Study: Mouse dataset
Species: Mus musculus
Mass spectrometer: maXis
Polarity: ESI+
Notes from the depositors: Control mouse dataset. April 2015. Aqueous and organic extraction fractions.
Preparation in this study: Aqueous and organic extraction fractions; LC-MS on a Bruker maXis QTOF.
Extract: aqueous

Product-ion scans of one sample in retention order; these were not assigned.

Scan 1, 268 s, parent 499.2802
productMz = [110.073, 129.102, 136.076, 159.112, 173.127, 177.101, 185.091, 187.106, 201.124, 213.085, 215.101, 244.161, 301.188, 344.142]
RelativeIntensity = [58, 84, 63, 62, 41, 50, 65, 73, 52, 100, 43, 37, 74, 71]

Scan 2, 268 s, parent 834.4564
productMz = [101.072, 129.101, 169.097, 173.123, 213.159, 227.100, 315.142, 340.188, 423.213, 521.261, 522.269, 831.940, 832.289, 832.426]
RelativeIntensity = [32, 23, 22, 21, 24, 46, 21, 21, 19, 100, 22, 31, 22, 28]

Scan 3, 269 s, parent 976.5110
productMz = [120.079, 184.098, 221.101, 242.106, 257.126, 355.167, 390.129, 515.277, 575.198, 782.369, 790.855, 967.000, 968.026, 976.516]
RelativeIntensity = [8, 8, 8, 8, 9, 11, 8, 9, 8, 9, 8, 11, 8, 100]

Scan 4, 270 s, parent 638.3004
productMz = [110.069, 120.082, 129.102, 147.113, 159.089, 183.107, 183.148, 185.088, 201.125, 235.104, 240.132, 243.140, 258.144, 276.148]
RelativeIntensity = [42, 100, 88, 44, 41, 36, 33, 43, 57, 42, 35, 34, 64, 38]

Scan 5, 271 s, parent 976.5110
productMz = [173.092, 183.150, 187.064, 204.084, 213.120, 240.129, 373.166, 375.686, 752.799, 758.795, 872.445, 967.489, 973.876, 976.514]
RelativeIntensity = [29, 29, 26, 37, 34, 22, 35, 22, 25, 23, 23, 23, 24, 100]

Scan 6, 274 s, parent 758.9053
productMz = [129.102, 159.089, 175.118, 202.082, 213.086, 235.107, 276.162, 310.212, 389.251, 412.172, 488.324, 534.263, 698.450, 699.462]
RelativeIntensity = [37, 41, 61, 49, 40, 38, 72, 49, 88, 41, 49, 40, 100, 45]

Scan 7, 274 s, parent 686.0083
productMz = [129.102, 159.091, 185.093, 187.105, 199.105, 201.121, 215.101, 229.119, 312.150, 353.100, 354.099, 443.213, 544.793, 622.022]
RelativeIntensity = [79, 47, 55, 60, 72, 84, 63, 45, 39, 58, 66, 53, 41, 100]

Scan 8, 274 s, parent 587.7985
productMz = [101.072, 120.078, 129.102, 136.074, 175.121, 183.150, 213.088, 226.117, 227.093, 240.095, 244.124, 244.164, 245.127, 373.181]
RelativeIntensity = [47, 33, 100, 55, 36, 36, 39, 34, 34, 35, 37, 69, 45, 37]

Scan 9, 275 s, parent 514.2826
productMz = [110.069, 129.101, 143.082, 173.127, 185.092, 187.107, 191.084, 201.122, 213.086, 229.117, 244.168, 301.188, 344.139, 429.277]
RelativeIntensity = [28, 54, 40, 33, 60, 45, 37, 97, 100, 33, 43, 53, 32, 30]

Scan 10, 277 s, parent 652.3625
productMz = [175.118, 185.164, 186.168, 199.106, 213.158, 227.103, 271.174, 288.202, 314.205, 340.186, 488.281, 495.763, 496.266, 546.288]
RelativeIntensity = [26, 94, 22, 36, 100, 48, 22, 32, 27, 35, 25, 47, 40, 26]

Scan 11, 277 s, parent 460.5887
productMz = [110.073, 120.081, 129.101, 201.121, 207.112, 215.137, 226.117, 227.137, 233.168, 235.107, 244.129, 244.163, 277.119, 396.223]
RelativeIntensity = [13, 100, 45, 16, 88, 26, 25, 15, 15, 18, 23, 25, 15, 14]

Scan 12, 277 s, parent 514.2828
productMz = [110.070, 120.082, 129.101, 141.102, 143.082, 173.125, 185.091, 187.106, 201.122, 213.084, 244.166, 301.185, 344.143, 441.198]
RelativeIntensity = [47, 29, 55, 32, 79, 35, 72, 48, 82, 100, 35, 28, 42, 47]

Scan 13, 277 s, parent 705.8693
productMz = [110.069, 120.082, 129.101, 155.079, 159.079, 200.136, 201.123, 213.086, 226.153, 228.135, 284.159, 312.157, 344.139, 426.193]
RelativeIntensity = [43, 45, 64, 32, 36, 36, 44, 100, 44, 31, 34, 35, 37, 56]

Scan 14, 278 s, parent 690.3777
productMz = [120.082, 129.102, 133.056, 136.075, 187.106, 200.138, 201.123, 215.138, 229.115, 235.109, 244.129, 244.164, 277.124, 690.380]
RelativeIntensity = [100, 60, 40, 40, 46, 44, 66, 44, 53, 40, 49, 86, 43, 61]

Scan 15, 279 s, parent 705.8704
productMz = [110.071, 120.079, 129.101, 155.081, 200.139, 201.123, 213.086, 215.100, 229.117, 284.127, 284.156, 312.148, 426.197, 671.416]
RelativeIntensity = [46, 56, 54, 36, 39, 49, 100, 40, 68, 39, 38, 39, 80, 41]

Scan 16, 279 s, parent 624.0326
productMz = [393.969, 455.987, 475.992, 477.989, 540.005, 558.015, 622.029, 624.031]
RelativeIntensity = [3, 2, 3, 4, 11, 4, 100, 3]

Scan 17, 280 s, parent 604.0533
productMz = [110.072, 129.104, 169.098, 185.092, 187.107, 201.123, 202.117, 213.086, 215.100, 226.154, 229.117, 244.165, 428.182, 526.239]
RelativeIntensity = [75, 47, 36, 36, 100, 98, 32, 59, 38, 39, 70, 61, 29, 28]

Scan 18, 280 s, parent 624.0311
productMz = [393.971, 455.987, 475.992, 477.988, 540.005, 558.015, 622.029, 624.029]
RelativeIntensity = [2, 3, 3, 4, 11, 3, 100, 2]

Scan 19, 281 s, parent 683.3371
productMz = [104.054, 120.081, 129.101, 147.113, 155.078, 159.093, 162.093, 173.089, 185.090, 201.123, 244.164, 284.122, 329.138, 622.026]
RelativeIntensity = [48, 90, 73, 41, 62, 44, 38, 40, 37, 35, 41, 48, 35, 100]

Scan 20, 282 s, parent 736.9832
productMz = [120.081, 129.102, 130.053, 136.077, 159.092, 171.110, 187.106, 197.128, 198.076, 214.153, 215.102, 215.153, 389.213, 611.300]
RelativeIntensity = [80, 58, 42, 49, 35, 42, 33, 48, 50, 100, 39, 32, 31, 36]

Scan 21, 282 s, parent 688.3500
productMz = [104.053, 120.080, 129.101, 136.076, 155.082, 199.106, 201.122, 207.111, 213.085, 226.154, 235.107, 244.165, 319.171, 348.136]
RelativeIntensity = [68, 53, 90, 48, 56, 41, 52, 100, 44, 43, 78, 80, 46, 59]

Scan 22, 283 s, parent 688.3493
productMz = [104.053, 120.081, 129.102, 199.106, 201.124, 213.088, 215.100, 226.155, 227.105, 229.119, 235.110, 244.165, 284.160, 531.274]
RelativeIntensity = [50, 89, 54, 49, 74, 36, 45, 36, 37, 44, 68, 100, 47, 48]

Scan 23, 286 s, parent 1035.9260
productMz = [231.059, 256.162, 273.072, 388.097, 389.103, 473.184, 501.181, 502.188, 572.218, 573.224, 643.256, 644.253, 756.339, 1035.920]
RelativeIntensity = [32, 19, 19, 73, 25, 29, 80, 19, 100, 29, 80, 45, 34, 46]

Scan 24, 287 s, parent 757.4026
productMz = [174.056, 175.120, 213.085, 258.145, 289.083, 346.107, 347.107, 431.193, 459.190, 478.774, 528.311, 558.263, 744.470, 757.401]
RelativeIntensity = [18, 14, 30, 13, 51, 100, 16, 19, 44, 20, 20, 14, 14, 34]

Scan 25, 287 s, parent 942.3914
productMz = [229.115, 231.063, 370.091, 388.095, 473.182, 501.182, 502.188, 515.235, 572.216, 643.256, 644.253, 756.340, 931.325, 942.401]
RelativeIntensity = [16, 42, 19, 63, 35, 100, 29, 16, 68, 43, 30, 30, 16, 16]

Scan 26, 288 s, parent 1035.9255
productMz = [158.043, 231.060, 273.074, 388.098, 473.189, 501.184, 502.183, 572.217, 573.225, 643.254, 644.253, 756.338, 757.347, 1035.912]
RelativeIntensity = [19, 24, 33, 97, 20, 65, 23, 100, 32, 96, 30, 34, 20, 32]

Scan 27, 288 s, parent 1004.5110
productMz = [110.072, 129.102, 226.152, 251.149, 326.172, 343.196, 392.177, 398.172, 399.215, 412.233, 531.260, 612.349, 995.520, 1004.513]
RelativeIntensity = [12, 25, 15, 13, 15, 16, 16, 12, 12, 12, 12, 17, 13, 100]

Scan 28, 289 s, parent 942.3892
productMz = [213.086, 215.135, 231.062, 260.110, 370.081, 388.097, 389.088, 402.144, 501.184, 572.218, 573.216, 643.259, 729.375, 939.479]
RelativeIntensity = [32, 50, 43, 32, 31, 85, 30, 46, 100, 79, 37, 57, 37, 34]

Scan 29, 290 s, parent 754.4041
productMz = [129.102, 141.099, 159.084, 173.056, 183.151, 201.117, 230.117, 324.187, 346.106, 420.212, 429.191, 431.199, 669.384, 754.409]
RelativeIntensity = [10, 5, 7, 7, 8, 7, 6, 8, 9, 6, 6, 7, 5, 100]

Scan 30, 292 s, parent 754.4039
productMz = [110.070, 120.080, 129.105, 136.074, 183.146, 185.092, 187.110, 201.123, 213.086, 240.130, 244.121, 346.099, 622.049, 754.406]
RelativeIntensity = [17, 8, 8, 8, 9, 7, 10, 8, 9, 8, 14, 10, 8, 100]

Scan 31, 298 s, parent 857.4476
productMz = [129.103, 175.117, 200.140, 227.103, 292.133, 333.196, 342.125, 413.169, 484.233, 608.317, 758.385, 758.875, 759.381, 855.395]
RelativeIntensity = [67, 38, 56, 38, 34, 35, 47, 67, 35, 44, 100, 54, 45, 45]

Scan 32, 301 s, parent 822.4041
productMz = [110.071, 146.063, 174.057, 223.151, 245.075, 279.136, 303.102, 418.126, 457.250, 600.230, 663.344, 776.427, 777.430, 822.404]
RelativeIntensity = [19, 16, 34, 17, 31, 17, 16, 30, 19, 22, 25, 17, 15, 100]

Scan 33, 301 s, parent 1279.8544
productMz = [159.091, 201.086, 229.152, 254.111, 272.123, 274.102, 359.144, 387.149, 388.156, 573.229, 574.222, 630.244, 631.258, 1279.849]
RelativeIntensity = [52, 44, 47, 42, 41, 81, 30, 100, 34, 50, 26, 60, 27, 32]

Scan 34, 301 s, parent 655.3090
productMz = [110.071, 120.081, 121.080, 129.101, 136.076, 167.082, 183.112, 184.105, 205.096, 212.102, 262.120, 542.227, 543.230, 655.306]
RelativeIntensity = [31, 50, 34, 51, 50, 26, 27, 31, 27, 35, 30, 29, 25, 100]

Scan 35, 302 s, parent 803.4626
productMz = [120.080, 171.112, 185.090, 270.181, 280.164, 298.175, 397.242, 486.290, 487.293, 597.338, 615.349, 633.358, 714.413, 803.458]
RelativeIntensity = [43, 31, 45, 38, 81, 100, 46, 100, 42, 47, 40, 32, 35, 38]

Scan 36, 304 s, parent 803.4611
productMz = [120.080, 167.080, 185.092, 280.164, 298.175, 314.149, 318.182, 397.243, 427.233, 486.292, 597.336, 615.344, 633.360, 714.419]
RelativeIntensity = [55, 26, 60, 56, 100, 28, 37, 57, 30, 98, 44, 42, 28, 31]

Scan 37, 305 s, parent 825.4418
productMz = [181.093, 214.115, 245.080, 280.164, 298.174, 394.206, 480.277, 493.280, 494.280, 610.317, 822.410, 822.899, 823.409, 825.447]
RelativeIntensity = [13, 9, 7, 12, 8, 15, 8, 10, 8, 7, 8, 7, 8, 100]

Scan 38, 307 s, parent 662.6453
productMz = [110.071, 119.082, 120.081, 178.049, 195.076, 202.117, 225.097, 230.112, 257.139, 285.136, 314.135, 374.115, 443.173, 572.213]
RelativeIntensity = [44, 91, 62, 38, 55, 46, 36, 100, 41, 44, 41, 43, 46, 45]

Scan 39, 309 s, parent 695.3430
productMz = [110.071, 159.077, 185.092, 187.109, 217.129, 221.127, 229.113, 300.153, 386.147, 457.253, 458.257, 528.292, 529.284, 657.339]
RelativeIntensity = [47, 43, 40, 63, 36, 38, 38, 37, 43, 100, 36, 83, 41, 42]

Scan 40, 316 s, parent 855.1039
productMz = [120.080, 129.101, 136.075, 141.105, 155.080, 173.092, 197.131, 201.123, 229.116, 244.161, 554.230, 619.300, 662.382, 853.486]
RelativeIntensity = [34, 100, 32, 29, 39, 49, 62, 86, 32, 87, 29, 29, 32, 35]

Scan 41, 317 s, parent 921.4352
productMz = [120.080, 129.100, 183.150, 186.094, 230.076, 374.212, 501.264, 600.303, 603.283, 678.835, 679.827, 716.373, 770.868, 831.382]
RelativeIntensity = [41, 52, 33, 30, 28, 38, 28, 31, 100, 42, 36, 39, 40, 69]

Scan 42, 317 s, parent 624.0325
productMz = [393.970, 455.986, 475.993, 477.988, 540.005, 558.015, 622.028, 624.032]
RelativeIntensity = [2, 2, 3, 5, 11, 3, 100, 2]

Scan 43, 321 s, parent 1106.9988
productMz = [129.101, 130.064, 136.075, 185.052, 185.166, 229.154, 230.150, 257.112, 274.119, 392.214, 393.220, 993.435, 1104.581, 1106.999]
RelativeIntensity = [17, 19, 16, 14, 16, 100, 15, 13, 18, 42, 17, 20, 14, 19]

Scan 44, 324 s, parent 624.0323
productMz = [393.969, 455.987, 475.992, 477.989, 540.006, 558.015, 622.029]
RelativeIntensity = [2, 2, 2, 4, 10, 4, 100]

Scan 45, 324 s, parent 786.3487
productMz = [104.052, 120.082, 129.103, 151.085, 213.084, 230.114, 245.126, 260.103, 262.117, 315.129, 326.165, 345.188, 357.173, 404.229]
RelativeIntensity = [57, 82, 100, 31, 51, 59, 39, 53, 39, 31, 35, 34, 39, 40]

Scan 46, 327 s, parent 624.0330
productMz = [393.970, 455.986, 475.993, 477.989, 540.005, 558.015, 622.029, 624.032]
RelativeIntensity = [3, 3, 2, 5, 11, 3, 100, 2]

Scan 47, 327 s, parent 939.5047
productMz = [102.053, 129.101, 201.123, 215.139, 243.131, 244.094, 260.106, 373.190, 401.165, 501.299, 674.889, 796.986, 890.897, 891.110]
RelativeIntensity = [23, 81, 24, 49, 48, 29, 100, 55, 28, 30, 28, 28, 37, 26]

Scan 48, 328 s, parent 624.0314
productMz = [393.971, 413.977, 455.986, 475.992, 477.988, 540.004, 558.016, 622.029, 624.031]
RelativeIntensity = [3, 2, 2, 3, 5, 12, 4, 100, 3]

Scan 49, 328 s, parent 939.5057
productMz = [120.082, 129.103, 187.143, 201.123, 215.136, 229.117, 244.129, 260.106, 344.177, 373.187, 374.185, 525.989, 733.449, 733.954]
RelativeIntensity = [30, 57, 48, 50, 39, 34, 24, 100, 28, 30, 26, 25, 31, 27]

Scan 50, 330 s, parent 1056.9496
productMz = [129.104, 149.073, 187.144, 201.120, 233.164, 243.130, 260.105, 261.109, 262.097, 300.119, 373.185, 401.172, 514.241, 991.627]
RelativeIntensity = [23, 17, 18, 16, 16, 20, 100, 17, 21, 24, 30, 18, 18, 17]

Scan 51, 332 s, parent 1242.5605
productMz = [136.076, 159.092, 201.088, 229.153, 230.157, 272.123, 274.103, 369.141, 387.152, 392.218, 393.216, 573.235, 630.247, 1046.943]
RelativeIntensity = [18, 12, 11, 100, 26, 11, 13, 9, 21, 23, 13, 12, 17, 12]

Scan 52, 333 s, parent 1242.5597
productMz = [129.101, 159.092, 216.132, 229.154, 230.155, 272.124, 274.102, 387.151, 392.216, 393.218, 573.229, 630.249, 631.247, 1046.472]
RelativeIntensity = [9, 21, 12, 100, 20, 7, 15, 24, 23, 11, 12, 18, 12, 8]

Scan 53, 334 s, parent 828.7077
productMz = [129.103, 136.075, 159.089, 183.076, 201.086, 226.120, 229.153, 230.158, 254.111, 272.123, 274.105, 369.138, 387.150, 388.153]
RelativeIntensity = [25, 16, 23, 13, 13, 19, 100, 15, 20, 15, 34, 10, 18, 10]

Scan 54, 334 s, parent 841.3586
productMz = [120.078, 129.102, 132.099, 136.074, 137.077, 183.072, 187.143, 201.085, 201.126, 229.155, 260.103, 274.105, 373.187, 841.359]
RelativeIntensity = [22, 58, 17, 36, 20, 21, 34, 17, 18, 100, 32, 20, 20, 35]

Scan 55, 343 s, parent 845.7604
productMz = [120.081, 129.101, 136.075, 149.073, 159.094, 186.123, 187.141, 200.137, 201.124, 213.089, 215.139, 260.107, 668.915, 669.406]
RelativeIntensity = [44, 97, 54, 51, 80, 43, 100, 51, 90, 42, 46, 87, 44, 58]

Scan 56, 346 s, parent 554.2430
productMz = [132.077, 243.126, 255.150, 274.034, 344.185, 389.222, 458.198, 511.297, 512.292, 518.220, 536.233, 537.223, 552.242, 554.243]
RelativeIntensity = [4, 4, 5, 4, 4, 4, 4, 7, 5, 7, 10, 7, 5, 100]

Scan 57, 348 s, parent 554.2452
productMz = [110.072, 129.099, 152.049, 220.128, 256.131, 369.172, 420.214, 500.217, 518.223, 519.237, 536.230, 537.234, 538.254, 554.245]
RelativeIntensity = [6, 5, 4, 4, 5, 5, 6, 7, 6, 5, 18, 5, 4, 100]

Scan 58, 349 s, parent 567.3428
productMz = [110.071, 160.043, 337.250, 354.277, 355.281, 372.284, 445.167, 513.312, 516.188, 549.343, 550.337, 552.210, 565.378, 567.343]
RelativeIntensity = [5, 100, 10, 19, 9, 6, 5, 5, 9, 9, 6, 6, 6, 29]

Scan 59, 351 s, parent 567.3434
productMz = [121.082, 128.071, 160.042, 161.044, 209.104, 211.154, 337.254, 354.277, 355.286, 463.233, 531.327, 543.186, 565.341, 567.346]
RelativeIntensity = [9, 9, 100, 12, 10, 11, 15, 23, 9, 9, 9, 9, 9, 15]

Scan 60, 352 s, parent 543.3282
productMz = [129.100, 159.118, 171.074, 171.119, 197.128, 223.142, 234.143, 302.141, 321.238, 427.211, 428.225, 481.298, 541.290, 543.327]
RelativeIntensity = [12, 13, 11, 12, 9, 9, 10, 9, 9, 13, 13, 8, 18, 100]

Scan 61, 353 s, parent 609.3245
productMz = [121.106, 159.077, 173.125, 180.100, 181.102, 182.079, 213.091, 257.130, 303.168, 304.173, 484.245, 485.253, 514.261, 606.338]
RelativeIntensity = [11, 12, 11, 100, 19, 12, 9, 9, 29, 9, 17, 11, 10, 9]

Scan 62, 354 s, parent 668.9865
productMz = [110.072, 120.081, 129.102, 157.133, 183.148, 185.089, 201.121, 229.118, 300.152, 316.141, 324.144, 344.143, 415.183, 622.024]
RelativeIntensity = [24, 12, 23, 14, 18, 11, 100, 27, 14, 13, 14, 15, 18, 15]

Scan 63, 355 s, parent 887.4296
productMz = [110.072, 127.084, 129.101, 130.062, 136.075, 159.088, 171.114, 183.077, 183.144, 197.129, 201.088, 215.136, 243.102, 887.423]
RelativeIntensity = [67, 32, 65, 36, 57, 33, 30, 29, 50, 30, 39, 31, 36, 100]

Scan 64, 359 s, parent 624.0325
productMz = [393.969, 413.977, 455.985, 475.992, 477.986, 540.005, 558.016, 622.028, 624.031]
RelativeIntensity = [3, 2, 2, 2, 5, 12, 4, 100, 3]

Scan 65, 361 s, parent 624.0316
productMz = [393.969, 455.986, 475.992, 477.988, 540.004, 558.016, 622.028, 624.033]
RelativeIntensity = [2, 2, 3, 5, 12, 5, 100, 2]

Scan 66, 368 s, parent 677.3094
productMz = [104.055, 110.071, 120.082, 136.074, 159.089, 221.097, 226.121, 229.120, 244.106, 301.124, 349.152, 358.153, 490.202, 542.229]
RelativeIntensity = [29, 36, 39, 30, 100, 30, 34, 34, 67, 49, 30, 40, 30, 97]

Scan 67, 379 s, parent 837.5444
productMz = [120.080, 129.103, 136.077, 159.093, 272.130, 355.265, 373.275, 429.260, 430.262, 431.274, 432.279, 447.270, 448.274, 449.284]
RelativeIntensity = [4, 6, 3, 3, 2, 5, 4, 100, 25, 66, 15, 14, 3, 3]

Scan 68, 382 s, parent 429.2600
productMz = [125.071, 129.069, 147.112, 159.116, 161.133, 175.155, 185.129, 211.145, 225.171, 288.153, 341.241, 355.259, 427.250, 429.256]
RelativeIntensity = [9, 10, 13, 16, 19, 10, 13, 13, 13, 10, 10, 10, 14, 100]

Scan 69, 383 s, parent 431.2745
productMz = [133.098, 157.100, 159.120, 173.129, 187.150, 193.120, 199.141, 213.161, 353.250, 355.264, 373.258, 413.295, 429.261, 431.272]
RelativeIntensity = [14, 14, 11, 7, 7, 8, 8, 7, 9, 7, 8, 15, 32, 100]

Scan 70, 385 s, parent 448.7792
productMz = [159.114, 271.204, 319.235, 353.243, 355.261, 356.257, 373.276, 409.206, 411.220, 427.215, 429.228, 430.236, 435.252, 447.241]
RelativeIntensity = [14, 15, 14, 14, 49, 13, 13, 13, 20, 13, 61, 19, 13, 100]

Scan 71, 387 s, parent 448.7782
productMz = [143.084, 145.099, 150.105, 159.115, 173.130, 215.114, 261.116, 271.205, 355.261, 356.261, 393.204, 429.226, 430.235, 447.241]
RelativeIntensity = [15, 14, 14, 21, 15, 18, 12, 14, 28, 19, 13, 44, 34, 100]

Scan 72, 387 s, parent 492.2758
productMz = [159.116, 175.140, 243.142, 299.193, 309.255, 353.243, 385.215, 411.223, 429.242, 431.269, 447.237, 474.260, 475.254, 492.274]
RelativeIntensity = [40, 29, 31, 30, 44, 56, 52, 35, 42, 35, 35, 59, 61, 100]

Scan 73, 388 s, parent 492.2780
productMz = [133.103, 147.115, 159.115, 163.113, 171.111, 199.153, 233.146, 299.199, 307.240, 309.258, 403.222, 465.244, 474.259, 492.274]
RelativeIntensity = [31, 30, 45, 38, 32, 37, 31, 42, 31, 46, 30, 40, 28, 100]

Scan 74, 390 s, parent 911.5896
productMz = [110.071, 120.082, 129.101, 130.068, 136.074, 157.095, 159.090, 169.096, 215.136, 226.117, 254.112, 355.161, 355.263, 464.283]
RelativeIntensity = [42, 50, 81, 30, 100, 27, 55, 26, 26, 27, 32, 24, 25, 29]

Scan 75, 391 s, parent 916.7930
productMz = [110.072, 120.080, 129.100, 130.063, 136.075, 141.104, 143.117, 159.090, 201.121, 226.115, 243.136, 254.115, 301.148, 431.274]
RelativeIntensity = [51, 77, 100, 31, 82, 29, 47, 51, 31, 30, 31, 26, 31, 60]

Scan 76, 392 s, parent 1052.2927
productMz = [110.068, 120.081, 121.081, 129.102, 136.074, 159.092, 169.096, 268.164, 274.107, 431.274, 432.274, 644.010, 683.382, 849.514]
RelativeIntensity = [22, 37, 16, 28, 29, 28, 22, 18, 18, 100, 20, 42, 16, 16]

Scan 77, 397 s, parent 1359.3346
productMz = [120.079, 121.084, 129.100, 136.075, 173.127, 187.108, 211.143, 226.152, 334.141, 464.278, 556.097, 661.328, 1302.826, 1354.245]
RelativeIntensity = [100, 26, 33, 45, 32, 23, 36, 22, 23, 21, 23, 20, 20, 21]

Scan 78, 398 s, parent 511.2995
productMz = [121.099, 147.117, 149.097, 195.038, 221.189, 355.258, 356.259, 413.263, 414.284, 420.258, 495.308, 496.298, 509.318, 511.301]
RelativeIntensity = [14, 11, 21, 18, 13, 20, 12, 11, 10, 10, 10, 12, 26, 100]

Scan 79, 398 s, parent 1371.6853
productMz = [120.080, 129.100, 136.075, 183.157, 187.104, 211.143, 226.124, 314.171, 462.267, 687.115, 707.320, 793.361, 1304.505, 1358.973]
RelativeIntensity = [100, 32, 37, 27, 36, 24, 46, 28, 25, 26, 27, 24, 24, 32]

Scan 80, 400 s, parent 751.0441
productMz = [110.071, 120.079, 129.102, 130.066, 136.074, 143.119, 159.090, 173.128, 183.146, 190.085, 197.128, 215.134, 337.193, 530.274]
RelativeIntensity = [71, 84, 100, 31, 69, 39, 35, 33, 42, 30, 35, 33, 35, 30]

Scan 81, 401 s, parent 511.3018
productMz = [109.103, 184.075, 215.111, 307.233, 355.264, 411.231, 413.264, 445.221, 449.273, 463.226, 467.338, 494.318, 509.315, 511.300]
RelativeIntensity = [21, 18, 15, 16, 16, 20, 23, 19, 18, 16, 17, 15, 27, 100]

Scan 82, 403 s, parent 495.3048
productMz = [121.103, 133.100, 185.130, 247.169, 301.203, 335.169, 355.258, 394.314, 438.861, 448.373, 465.372, 476.283, 484.287, 495.303]
RelativeIntensity = [10, 9, 15, 9, 10, 10, 18, 21, 10, 10, 13, 15, 10, 100]

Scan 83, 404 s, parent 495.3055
productMz = [107.088, 145.102, 147.115, 209.135, 247.168, 301.216, 326.175, 355.264, 356.271, 387.234, 447.247, 476.283, 493.298, 495.304]
RelativeIntensity = [17, 12, 10, 11, 11, 15, 11, 45, 10, 17, 11, 35, 10, 100]

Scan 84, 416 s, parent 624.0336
productMz = [393.969, 413.977, 455.986, 475.991, 477.986, 540.005, 558.014, 622.028, 624.032]
RelativeIntensity = [2, 2, 2, 2, 5, 11, 4, 100, 2]

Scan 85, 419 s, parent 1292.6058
productMz = [114.059, 120.081, 228.134, 229.082, 244.090, 246.108, 303.170, 319.199, 343.160, 357.139, 458.181, 470.222, 571.267, 1265.127]
RelativeIntensity = [23, 40, 24, 25, 100, 39, 25, 24, 43, 93, 23, 50, 23, 24]

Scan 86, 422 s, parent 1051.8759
productMz = [120.079, 129.102, 136.076, 199.106, 216.098, 227.063, 227.101, 229.083, 244.090, 246.106, 319.200, 357.140, 422.151, 470.225]
RelativeIntensity = [58, 26, 36, 30, 25, 30, 41, 50, 100, 51, 25, 70, 28, 31]

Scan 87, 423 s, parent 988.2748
productMz = [114.053, 120.080, 129.104, 136.074, 183.110, 227.102, 228.138, 229.083, 233.163, 235.108, 244.091, 246.106, 357.140, 709.333]
RelativeIntensity = [43, 74, 81, 81, 42, 48, 43, 43, 39, 54, 83, 100, 91, 42]

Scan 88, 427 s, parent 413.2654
productMz = [109.097, 111.082, 121.101, 147.112, 153.090, 161.132, 171.117, 180.099, 187.145, 253.195, 357.278, 373.163, 397.308, 413.264]
RelativeIntensity = [16, 20, 19, 33, 17, 30, 24, 20, 19, 21, 27, 17, 28, 100]

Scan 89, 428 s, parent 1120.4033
productMz = [114.053, 120.080, 129.102, 133.059, 216.099, 227.099, 229.080, 235.102, 244.093, 245.096, 246.107, 357.139, 495.301, 571.265]
RelativeIntensity = [49, 77, 50, 39, 52, 90, 81, 42, 100, 41, 58, 61, 59, 41]

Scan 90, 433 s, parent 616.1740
productMz = [202.084, 313.150, 315.162, 325.149, 498.142, 540.000, 556.177, 557.163, 558.161, 559.170, 591.309, 592.324, 614.182, 616.175]
RelativeIntensity = [18, 24, 12, 12, 7, 5, 5, 42, 18, 4, 5, 7, 13, 100]

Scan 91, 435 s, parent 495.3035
productMz = [89.895, 119.045, 135.116, 149.100, 152.111, 161.129, 187.113, 211.143, 337.245, 355.258, 355.292, 356.276, 477.284, 495.305]
RelativeIntensity = [10, 10, 10, 11, 11, 10, 13, 13, 9, 12, 12, 10, 11, 100]
